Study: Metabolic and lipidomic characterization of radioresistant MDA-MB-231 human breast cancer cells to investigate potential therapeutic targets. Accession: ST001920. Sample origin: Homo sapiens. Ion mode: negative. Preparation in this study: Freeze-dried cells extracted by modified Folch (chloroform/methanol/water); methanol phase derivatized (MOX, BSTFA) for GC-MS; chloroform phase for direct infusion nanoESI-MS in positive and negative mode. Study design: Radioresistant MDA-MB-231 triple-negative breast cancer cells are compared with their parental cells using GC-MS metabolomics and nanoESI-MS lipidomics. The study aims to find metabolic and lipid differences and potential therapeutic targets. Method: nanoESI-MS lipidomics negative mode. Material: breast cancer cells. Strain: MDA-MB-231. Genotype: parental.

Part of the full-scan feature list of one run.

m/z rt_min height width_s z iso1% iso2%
889.6 1.67 2.6e3 4 - - -
549.2 1.67 2.4e3 6 - - -
581.4 1.67 2.4e3 7 - - -
776.6 1.67 2.4e3 8 - - -
745.6 1.67 2.1e3 5 - - -
1065.5 1.67 1.9e3 3 - - -
565.8 1.68 4.4e3 1 - - -
576.5 1.68 2.6e3 3 - - -
1012.5 1.68 2.1e3 6 - - -
539.1 1.68 4.8e3 1 - - -
582.4 1.68 4.7e3 6 - - -
589.3 1.68 3.7e3 6 - - -
783.6 1.68 2.6e3 8 - - -
589.7 1.68 2.6e3 2 - - -
834.2 1.68 2.4e3 3 - - -
641.9 1.68 2.3e3 2 - - -
1064.0 1.68 2.0e3 7 - - -
507.2 1.68 2.0e3 7 - - -
816.4 1.68 1.9e3 10 - - -
596.3 1.68 4.7e3 8 - - -
587.9 1.68 4.1e3 1 - - -
861.6 1.68 4.0e3 7 - - -
580.2 1.68 3.6e3 12 - - -
614.1 1.68 3.3e3 5 - - -
618.2 1.68 3.1e3 8 - - -
577.3 1.68 2.9e3 10 - - -
804.3 1.68 2.1e3 6 - - -
863.7 1.68 5.1e3 4 - - -
761.2 1.68 4.9e3 7 - - -
612.7 1.68 3.8e3 5 - - -
719.7 1.68 3.0e3 6 - - -
775.8 1.68 2.2e3 2 - - -
578.5 1.68 4.6e3 4 - - -
582.0 1.68 3.9e3 2 - - -
810.3 1.68 2.8e3 4 - - -
890.6 1.68 2.2e3 13 - - -
611.9 1.69 4.8e3 8 - - -
748.6 1.69 3.5e3 4 - - -
630.5 1.69 2.5e3 10 - - -
1012.8 1.69 2.3e3 1 - - -
1067.6 1.69 2.1e3 3 - - -
814.5 1.69 2.1e3 4 - - -
591.8 1.69 3.2e3 2 - - -
556.4 1.69 2.6e3 3 - - -
883.6 1.69 2.5e3 6 - - -
624.1 1.69 2.4e3 7 1 58 -
790.3 1.69 3.9e3 5 - - -
630.6 1.69 2.5e3 12 - - -
837.6 1.69 2.2e3 6 - - -
614.8 1.69 2.1e3 3 - - -
806.5 1.69 3.1e3 8 - - -
719.5 1.69 2.6e3 2 - - -
626.3 1.69 2.3e3 5 - - -
844.5 1.69 2.2e3 11 - - -
623.7 1.69 1.9e3 5 - - -
759.4 1.69 3.7e3 10 - - -
762.4 1.69 2.8e3 6 - - -
774.5 1.69 2.4e3 8 - - -
642.0 1.69 2.3e3 4 - - -
766.6 1.69 2.0e3 6 - - -
596.1 1.70 5.2e3 2 1 58 -
886.7 1.70 4.5e3 2 - - -
1068.7 1.70 2.0e3 8 - - -
633.2 1.70 2.7e3 8 - - -
632.6 1.70 2.6e3 2 - - -
776.5 1.70 2.2e3 3 1 70 -
804.5 1.70 2.1e3 7 - - -
623.2 1.70 2.0e3 14 - - -
818.4 1.70 3.2e3 5 - - -
1039.5 1.70 2.4e3 14 - - -
813.7 1.70 2.4e3 1 - - -
835.1 1.70 2.4e3 2 - - -
1066.5 1.70 2.2e3 2 - - -
641.1 1.70 2.1e3 3 - - -
789.2 1.70 3.8e3 4 - - -
806.6 1.70 3.0e3 7 - - -
888.9 1.70 2.7e3 2 - - -
1042.4 1.70 2.1e3 3 - - -
718.6 1.71 3.7e3 3 - - -
598.1 1.71 2.7e3 8 - - -
834.7 1.71 2.5e3 3 - - -
838.5 1.71 2.1e3 5 - - -
864.6 1.71 2.8e3 7 - - -
581.9 1.71 2.6e3 4 - - -
533.2 1.71 2.5e3 9 - - -
862.7 1.71 2.1e3 4 - - -
568.2 1.71 5.1e3 12 1 53 -
550.3 1.71 4.1e3 7 - - -
508.7 1.71 3.7e3 4 - - -
790.4 1.71 3.3e3 9 - - -
834.4 1.71 3.2e3 9 - - -
590.9 1.71 2.6e3 4 - - -
721.5 1.71 2.1e3 3 - - -
589.5 1.71 2.0e3 1 - - -
612.2 1.71 5.1e3 15 - - -
539.1 1.71 5.0e3 4 - - -
748.6 1.71 4.3e3 5 1 49 -
606.6 1.71 4.2e3 7 - - -
758.0 1.71 3.9e3 3 - - -
597.3 1.71 3.2e3 10 - - -
551.1 1.71 3.0e3 9 - - -
809.7 1.71 2.9e3 10 1 50 -
833.6 1.71 2.9e3 7 - - -
1066.6 1.71 2.5e3 12 1 95 -
913.6 1.71 2.3e3 5 - - -
750.6 1.71 2.3e3 6 1 66 -
636.2 1.71 2.3e3 13 - - -
844.7 1.71 2.2e3 1 1 62 -
1042.7 1.71 2.1e3 7 - - -
1069.7 1.71 2.0e3 7 - - -
637.2 1.71 1.9e3 13 - - -
807.8 1.71 4.9e3 14 - - -
534.4 1.71 4.4e3 4 - - -
591.2 1.71 3.3e3 9 - - -
631.0 1.71 3.3e3 5 - - -
540.1 1.71 3.0e3 3 - - -
819.5 1.71 2.5e3 6 - - -
859.6 1.71 2.0e3 3 - - -
783.4 1.71 2.0e3 3 - - -
595.3 1.72 4.7e3 19 - - -
888.6 1.72 3.6e3 9 - - -
836.6 1.72 3.5e3 6 - - -
805.5 1.72 3.3e3 6 - - -
747.3 1.72 3.0e3 1 - - -
831.3 1.72 2.9e3 3 - - -
790.7 1.72 2.6e3 2 - - -
620.0 1.72 2.2e3 5 - - -
1040.4 1.72 2.1e3 5 - - -
1065.9 1.72 2.0e3 3 - - -
511.2 1.72 4.2e3 3 - - -
592.6 1.72 3.9e3 2 - - -
615.7 1.72 3.6e3 1 - - -
550.2 1.72 3.5e3 5 - - -
614.9 1.72 2.3e3 7 - - -
633.4 1.72 2.2e3 1 - - -
1068.7 1.72 2.0e3 5 - - -
552.7 1.72 1.9e3 1 - - -
611.0 1.72 5.1e3 12 - - -
607.0 1.72 4.0e3 10 - - -
718.6 1.72 4.0e3 3 - - -
618.1 1.72 2.8e3 10 - - -
577.1 1.72 2.8e3 10 - - -
634.7 1.72 2.2e3 15 - - -
484.1 1.72 1.9e3 11 - - -
607.5 1.72 3.3e3 2 - - -
589.2 1.72 3.2e3 4 - - -
579.2 1.72 3.0e3 12 - - -
593.5 1.72 2.9e3 4 - - -
622.3 1.72 2.2e3 9 - - -
507.1 1.72 2.1e3 3 - - -
821.6 1.72 2.0e3 8 - - -
865.6 1.72 2.0e3 12 - - -
816.6 1.72 1.9e3 1 - - -
835.6 1.72 4.5e3 5 - - -
560.2 1.72 3.7e3 7 - - -
612.9 1.72 3.4e3 13 - - -
593.1 1.72 2.9e3 2 - - -
862.7 1.72 2.9e3 1 - - -
746.7 1.72 2.5e3 2 - - -
773.5 1.72 2.2e3 3 - - -
812.2 1.72 1.9e3 4 1 61 -
595.6 1.73 3.0e3 5 - - -
596.7 1.73 2.8e3 1 - - -
1042.7 1.73 2.5e3 5 1 54 -
593.3 1.73 3.0e3 10 - - -
831.6 1.73 2.4e3 6 - - -
1041.4 1.73 2.4e3 7 - - -
757.6 1.73 2.2e3 4 - - -
722.6 1.73 2.2e3 6 - - -
871.5 1.73 2.1e3 2 1 70 -
556.8 1.73 4.0e3 4 - - -
861.8 1.73 3.1e3 2 - - -
577.6 1.73 2.8e3 3 - - -
834.1 1.73 2.5e3 3 - - -
640.0 1.73 2.4e3 9 - - -
832.7 1.73 2.4e3 12 - - -
578.8 1.73 1.9e3 2 - - -
508.2 1.73 1.9e3 10 - - -
558.5 1.73 5.2e3 4 - - -
758.0 1.73 3.1e3 2 - - -
719.6 1.73 2.4e3 2 - - -
818.2 1.73 2.3e3 2 1 51 -
576.6 1.73 1.9e3 2 - - -
886.4 1.74 2.8e3 1 - - -
606.3 1.74 2.5e3 3 - - -
749.6 1.74 2.0e3 6 - - -
484.3 1.74 1.9e3 14 - - -
568.2 1.74 4.9e3 9 - - -
580.5 1.74 3.1e3 5 - - -
775.6 1.74 2.4e3 4 - - -
775.8 1.74 2.4e3 1 - - -
792.6 1.74 2.1e3 3 1 79 -
592.1 1.74 4.5e3 5 - - -
590.2 1.74 4.4e3 6 - - -
761.7 1.74 3.7e3 5 - - -
576.1 1.74 3.7e3 8 - - -
835.8 1.74 3.6e3 1 - - -
761.9 1.74 3.6e3 2 - - -
581.2 1.74 3.0e3 11 - - -
507.2 1.74 2.1e3 3 - - -
565.7 1.74 5.1e3 1 - - -
595.0 1.74 4.9e3 9 - - -
607.9 1.74 3.5e3 1 - - -
785.2 1.74 3.4e3 2 - - -
762.4 1.74 2.5e3 11 - - -
631.9 1.74 2.3e3 5 - - -
816.5 1.74 2.1e3 6 1 77 -
721.7 1.74 2.1e3 2 - - -
791.6 1.74 2.0e3 3 - - -
633.9 1.74 1.9e3 5 - - -
576.3 1.74 3.3e3 4 - - -
809.3 1.74 3.2e3 12 - - -
648.2 1.74 2.3e3 5 - - -
611.3 1.75 4.9e3 2 - - -
640.1 1.75 2.9e3 4 - - -
776.7 1.75 2.4e3 2 - - -
747.7 1.75 4.8e3 1 - - -
818.5 1.75 3.6e3 5 - - -
614.0 1.75 2.7e3 2 - - -
1014.5 1.75 2.7e3 7 1 58 -
776.5 1.75 2.6e3 10 - - -
630.2 1.75 2.1e3 6 - - -
619.2 1.75 2.0e3 2 - - -
835.6 1.75 4.4e3 6 - - -
886.6 1.75 4.2e3 5 - - -
567.1 1.75 3.9e3 13 - - -
834.7 1.75 2.8e3 5 - - -
509.8 1.75 2.5e3 8 - - -
792.5 1.75 2.1e3 13 - - -
620.3 1.75 2.0e3 3 - - -
616.3 1.75 4.1e3 2 - - -
552.2 1.75 3.4e3 10 - - -
632.1 1.75 2.9e3 5 - - -
623.3 1.75 2.0e3 5 - - -
820.4 1.75 1.9e3 5 - - -
600.2 1.75 2.8e3 11 - - -
819.7 1.75 2.0e3 2 - - -
811.4 1.75 2.0e3 9 1 80 -
748.6 1.76 4.3e3 4 - - -
1040.7 1.76 2.4e3 8 - - -
632.8 1.76 2.3e3 5 - - -
636.0 1.76 2.0e3 3 - - -
613.2 1.76 4.8e3 5 - - -
889.6 1.76 2.7e3 5 - - -
577.2 1.76 2.6e3 5 - - -
551.8 1.76 2.1e3 3 - - -
533.2 1.76 2.0e3 1 - - -
599.4 1.76 1.9e3 5 - - -
558.6 1.76 4.9e3 2 - - -
785.1 1.76 3.8e3 2 - - -
832.1 1.76 2.4e3 9 - - -
791.3 1.76 2.1e3 10 - - -
568.9 1.76 2.1e3 4 - - -
617.6 1.76 2.1e3 4 - - -
511.1 1.76 4.4e3 8 - - -
805.6 1.76 2.9e3 10 - - -
630.9 1.76 2.3e3 12 - - -
634.7 1.76 2.1e3 16 - - -
722.6 1.76 2.0e3 7 - - -
1068.2 1.76 2.0e3 8 - - -
532.7 1.76 1.9e3 4 - - -
557.8 1.77 2.4e3 9 - - -
773.6 1.77 2.2e3 5 - - -
648.3 1.77 2.1e3 7 - - -
649.1 1.77 2.0e3 2 - - -
640.0 1.77 2.6e3 6 - - -
1066.4 1.77 2.1e3 3 - - -
864.7 1.77 3.2e3 6 - - -
589.6 1.77 2.6e3 5 - - -
819.5 1.77 2.4e3 7 - - -
832.9 1.77 2.1e3 6 - - -
566.4 1.77 5.0e3 2 - - -
609.2 1.77 4.7e3 2 - - -
539.1 1.77 4.4e3 6 - - -
836.6 1.77 3.3e3 6 - - -
883.6 1.77 2.8e3 4 - - -
805.2 1.77 2.7e3 2 - - -
624.3 1.77 2.5e3 9 - - -
1067.9 1.77 2.0e3 6 - - -
619.1 1.77 1.9e3 10 - - -
718.6 1.77 4.1e3 4 - - -
612.6 1.77 3.1e3 3 - - -
591.6 1.77 2.9e3 9 - - -
507.0 1.77 2.3e3 6 - - -
775.6 1.78 2.8e3 6 - - -
913.6 1.78 2.4e3 2 - - -
549.2 1.78 2.1e3 2 - - -
732.2 1.78 1.9e3 10 - - -
834.5 1.78 3.7e3 3 - - -
810.3 1.78 3.0e3 11 - - -
510.1 1.78 2.7e3 12 - - -
567.2 1.78 3.9e3 10 - - -
567.4 1.78 3.3e3 2 - - -
597.2 1.78 2.6e3 12 - - -
804.5 1.78 2.0e3 10 - - -
619.0 1.78 1.9e3 4 - - -
758.3 1.78 3.7e3 7 - - -
630.3 1.78 2.3e3 9 - - -
549.3 1.78 2.0e3 1 - - -
845.4 1.78 1.9e3 5 - - -
558.4 1.79 3.8e3 5 - - -
836.6 1.79 3.7e3 7 - - -
864.7 1.79 3.0e3 5 - - -
615.4 1.79 2.8e3 4 - - -
589.7 1.79 2.4e3 2 - - -
591.6 1.79 2.0e3 3 - - -
831.4 1.79 2.7e3 3 - - -
510.3 1.79 2.7e3 14 - - -
606.9 1.79 4.1e3 7 - - -
560.1 1.79 3.5e3 7 - - -
593.1 1.79 3.0e3 9 - - -
608.7 1.79 5.0e3 2 - - -
614.0 1.79 3.7e3 4 - - -
590.2 1.79 4.0e3 11 - - -
511.5 1.79 3.4e3 1 - - -
888.9 1.79 2.4e3 2 - - -
1070.6 1.79 2.1e3 1 - - -
766.5 1.79 2.0e3 5 1 71 -
549.3 1.79 2.0e3 1 - - -
838.5 1.79 2.0e3 7 1 61 -
620.3 1.79 1.9e3 3 - - -
613.1 1.80 3.4e3 5 - - -
836.0 1.80 2.9e3 1 - - -
746.5 1.80 2.5e3 7 - - -
628.5 1.80 2.0e3 1 - - -
773.6 1.80 2.0e3 6 - - -
621.1 1.80 1.9e3 6 - - -
789.5 1.80 4.8e3 7 - - -
807.3 1.80 4.1e3 5 - - -
861.6 1.80 3.2e3 10 - - -
590.7 1.80 2.8e3 1 - - -
883.6 1.80 2.4e3 2 1 74 -
1062.6 1.80 2.2e3 18 - - -
837.5 1.80 2.1e3 7 - - -
750.7 1.80 2.0e3 4 - - -
601.3 1.80 2.0e3 4 - - -
539.0 1.80 4.5e3 2 - - -
613.8 1.80 3.1e3 2 - - -
581.5 1.80 2.6e3 11 - - -
1040.6 1.80 2.5e3 5 - - -
633.1 1.80 2.4e3 5 - - -
750.5 1.80 2.2e3 4 - - -
1064.4 1.80 2.2e3 4 1 88 -
804.6 1.80 2.1e3 5 - - -
616.0 1.80 4.7e3 7 - - -
808.6 1.80 4.3e3 21 - - -
748.7 1.80 3.4e3 3 - - -
509.2 1.80 5.1e3 13 - - -
886.7 1.80 3.9e3 2 - - -
818.7 1.80 3.6e3 2 - - -
540.1 1.80 3.3e3 6 - - -
580.4 1.80 3.0e3 3 - - -
792.5 1.80 2.5e3 5 - - -
628.3 1.80 2.2e3 12 - - -
591.9 1.81 4.7e3 1 1 52 -
582.0 1.81 3.7e3 4 - - -
598.1 1.81 3.0e3 4 - - -
748.8 1.81 2.9e3 1 - - -
591.0 1.81 2.8e3 10 - - -
716.6 1.81 2.3e3 5 - - -
831.7 1.81 2.2e3 4 - - -
1067.8 1.81 2.2e3 18 1 84 -
1066.3 1.81 1.9e3 5 - - -
536.5 1.81 4.9e3 3 - - -
761.0 1.81 4.9e3 5 - - -
592.2 1.81 4.5e3 15 - - -
784.0 1.81 3.4e3 9 - - -
551.2 1.81 3.0e3 7 - - -
719.6 1.81 3.0e3 5 - - -
575.7 1.81 2.7e3 1 - - -
512.2 1.81 2.4e3 10 - - -
626.0 1.81 2.1e3 2 - - -
1062.8 1.81 2.0e3 3 1 100 -
508.7 1.81 3.4e3 3 - - -
618.1 1.81 3.0e3 7 - - -
889.5 1.81 2.6e3 3 - - -
1065.9 1.81 2.4e3 6 - - -
638.1 1.81 2.3e3 3 - - -
1039.6 1.81 1.9e3 6 - - -
590.2 1.81 3.8e3 8 - - -
549.7 1.81 3.0e3 3 - - -
578.8 1.81 2.8e3 5 - - -
632.1 1.81 2.4e3 6 - - -
816.5 1.81 2.4e3 7 - - -
821.4 1.81 1.9e3 2 - - -
538.9 1.82 4.3e3 2 - - -
819.5 1.82 2.6e3 4 - - -
617.4 1.82 2.4e3 1 - - -
811.0 1.82 2.1e3 10 - - -
766.6 1.82 2.0e3 5 - - -
592.4 1.82 4.3e3 3 - - -
552.1 1.82 3.1e3 9 - - -
883.6 1.82 2.7e3 3 - - -
762.4 1.82 2.5e3 7 1 60 -
1064.5 1.82 2.1e3 3 - - -
581.6 1.82 2.0e3 2 - - -
790.5 1.82 4.0e3 7 - - -
833.6 1.82 2.9e3 11 1 76 -
762.4 1.82 2.1e3 7 1 72 -
634.1 1.82 2.0e3 10 - - -
